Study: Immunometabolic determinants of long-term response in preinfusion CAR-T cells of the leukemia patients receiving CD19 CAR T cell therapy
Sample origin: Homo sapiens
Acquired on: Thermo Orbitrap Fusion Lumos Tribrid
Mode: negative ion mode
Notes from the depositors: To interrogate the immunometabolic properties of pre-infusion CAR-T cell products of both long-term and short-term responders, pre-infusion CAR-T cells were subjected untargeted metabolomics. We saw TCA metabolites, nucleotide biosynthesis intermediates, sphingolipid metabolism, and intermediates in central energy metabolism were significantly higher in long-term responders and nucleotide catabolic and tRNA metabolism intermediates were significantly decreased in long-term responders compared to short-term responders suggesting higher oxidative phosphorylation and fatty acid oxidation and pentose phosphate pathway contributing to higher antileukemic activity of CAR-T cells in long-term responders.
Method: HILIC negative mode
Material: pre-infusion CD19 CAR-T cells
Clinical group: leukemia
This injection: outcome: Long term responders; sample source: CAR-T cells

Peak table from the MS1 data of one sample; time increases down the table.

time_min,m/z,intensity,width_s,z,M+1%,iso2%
5.69,242.1762,6.4e4,7,-,-,-
5.69,236.1054,5.8e4,7,-,-,-
5.69,215.8607,5.8e4,5,-,-,-
5.69,335.0804,5.6e4,5,-,-,-
5.69,231.0875,5.3e4,10,-,-,-
5.69,221.1546,5.2e4,12,-,-,-
5.69,328.0624,4.8e4,5,-,-,-
5.69,342.0781,4.7e4,6,-,-,-
5.69,154.8688,4.6e4,7,-,-,-
5.69,172.8305,4.3e4,6,-,-,-
5.69,131.9915,4.2e4,5,-,-,-
5.69,168.8363,4.2e4,6,-,-,-
5.69,469.1415,4.1e4,5,-,-,-
5.69,309.1010,4.0e4,5,-,-,-
5.69,219.8550,4.0e4,6,-,-,-
5.69,540.1789,3.7e4,5,-,-,-
5.69,166.8359,3.6e4,5,-,-,-
5.69,226.8161,3.5e4,3,-,-,-
5.69,122.9758,2.9e4,5,-,-,-
5.69,242.8799,2.5e4,5,-,-,-
5.69,195.1143,2.5e4,11,-,-,-
5.69,241.0014,2.5e4,3,-,-,-
5.70,135.9451,2.9e5,20,-,-,-
5.70,155.8657,2.5e5,6,-,-,-
5.70,275.0358,2.4e5,5,-,-,-
5.70,116.0100,2.3e5,5,-,-,-
5.70,293.1759,1.7e5,10,1,21,-
5.70,108.9020,1.5e5,7,-,-,-
5.70,91.0302,1.3e5,10,-,-,-
5.70,110.8991,1.0e5,6,-,-,-
5.70,152.8837,9.9e4,5,-,-,-
5.70,175.0013,9.5e4,25,-,-,-
5.70,277.0328,8.6e4,5,-,-,-
5.70,276.9778,7.3e4,4,-,-,-
5.70,270.7980,6.8e4,4,-,-,-
5.70,195.9061,6.3e4,6,-,-,-
5.70,267.0541,5.9e4,5,-,-,-
5.70,208.8448,5.9e4,5,-,-,-
5.70,172.8425,5.8e4,5,-,-,-
5.70,242.8964,4.1e4,5,-,-,-
5.70,156.0014,4.0e4,10,-,-,-
5.70,154.8808,3.8e4,6,-,-,-
5.70,363.1119,3.5e4,5,-,-,-
5.70,265.0375,3.5e4,4,-,-,-
5.70,156.8658,3.4e4,5,-,-,-
5.70,295.0339,3.0e4,5,-,-,-
5.70,400.1016,3.0e4,6,-,-,-
5.70,278.9749,2.6e4,5,-,-,-
5.70,166.9838,2.5e4,10,-,-,-
5.71,72.9931,2.7e5,31,-,-,-
5.71,101.0245,1.9e5,160,-,-,-
5.71,159.0664,1.5e5,20,-,-,-
5.71,117.9287,1.0e5,38,-,-,-
5.71,268.8008,1.0e5,4,-,-,-
5.71,160.9356,8.2e4,6,-,-,-
5.71,184.9380,6.9e4,5,-,-,-
5.71,321.0647,6.7e4,6,-,-,-
5.71,284.7748,5.6e4,4,-,-,-
5.71,220.9709,5.1e4,6,-,-,-
5.71,170.0823,4.9e4,5,-,-,-
5.71,132.9544,4.3e4,24,-,-,-
5.71,245.1031,4.2e4,9,-,-,-
5.71,286.7719,4.1e4,3,-,-,-
5.71,224.0243,4.0e4,4,-,-,-
5.71,238.9127,3.7e4,6,-,-,-
5.71,243.8997,3.4e4,6,-,-,-
5.71,244.8928,3.3e4,4,-,-,-
5.71,282.7777,3.2e4,3,-,-,-
5.71,266.9242,3.1e4,5,-,-,-
5.71,258.8702,3.0e4,3,-,-,-
5.71,281.0696,2.9e4,5,-,-,-
5.71,271.0409,2.9e4,4,-,-,-
5.71,228.1603,2.9e4,8,-,-,-
5.71,222.9909,2.7e4,3,-,-,-
5.71,224.8190,2.5e4,4,-,-,-
5.71,202.0576,1.0e5,4,-,-,-
5.71,150.8867,8.9e4,5,-,-,-
5.71,261.8923,8.2e4,6,-,-,-
5.71,236.9528,7.6e4,5,-,-,-
5.71,170.8332,7.5e4,6,-,-,-
5.71,210.8420,7.3e4,4,-,-,-
5.71,182.9886,7.1e4,80,-,-,-
5.71,253.8267,6.6e4,4,-,-,-
5.71,256.8219,6.3e4,6,-,-,-
5.71,258.8189,6.0e4,6,-,-,-
5.71,129.9944,4.7e4,5,-,-,-
5.71,300.0674,4.6e4,5,-,-,-
5.71,114.9341,4.6e4,38,-,-,-
5.71,202.4746,4.5e4,6,-,-,-
5.71,71.0138,4.3e4,27,-,-,-
5.71,301.0516,3.7e4,5,-,-,-
5.71,212.8391,3.5e4,4,-,-,-
5.71,193.8157,3.4e4,3,-,-,-
5.71,177.9033,3.3e4,10,-,-,-
5.71,215.0558,3.2e4,3,-,-,-
5.71,126.0310,3.1e4,102,-,-,-
5.71,243.1600,2.7e4,11,-,-,-
5.71,118.9269,2.7e4,39,-,-,-
5.71,174.9340,2.5e4,30,-,-,-
5.71,182.9301,2.5e4,5,-,-,-
